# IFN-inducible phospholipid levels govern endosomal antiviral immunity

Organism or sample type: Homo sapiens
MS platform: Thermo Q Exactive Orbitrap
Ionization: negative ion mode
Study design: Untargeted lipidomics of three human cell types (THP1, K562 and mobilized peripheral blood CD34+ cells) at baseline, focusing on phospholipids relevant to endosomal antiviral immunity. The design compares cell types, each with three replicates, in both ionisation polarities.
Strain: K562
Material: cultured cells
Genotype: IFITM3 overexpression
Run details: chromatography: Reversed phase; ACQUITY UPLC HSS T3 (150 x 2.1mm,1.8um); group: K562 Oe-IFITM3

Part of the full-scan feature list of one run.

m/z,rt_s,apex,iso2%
245.904,715,1.5e4,-
832.656,715,1.2e4,-
701.597,715,1.2e4,-
234.873,715,1.1e4,-
417.183,715,9.1e3,-
162.034,715,8.8e3,-
246.896,717,1.7e4,-
876.683,717,1.3e4,-
761.385,717,1.2e4,-
638.422,718,1.8e4,-
220.873,718,1.6e4,-
446.358,718,1.4e4,-
772.589,718,1.3e4,-
801.576,718,1.3e4,-
266.152,718,1.1e4,-
238.914,718,9.4e3,-
937.633,718,8.7e3,-
655.395,720,2.7e4,-
249.893,720,1.8e4,-
745.555,720,1.8e4,-
673.397,720,1.7e4,-
744.395,720,1.2e4,-
716.526,720,8.2e3,-
692.543,721,2.0e4,-
255.136,721,1.3e4,-
556.226,721,1.2e4,-
796.601,721,1.2e4,-
541.207,721,9.1e3,-
183.114,721,8.8e3,-
483.154,722,2.5e4,-
660.370,722,1.8e4,-
709.534,722,1.7e4,-
283.139,722,1.3e4,-
757.409,722,1.3e4,-
173.882,722,1.1e4,-
298.248,722,1.0e4,-
219.876,724,2.4e4,-
225.927,724,2.1e4,-
862.689,724,1.9e4,-
1265.986,724,1.6e4,-
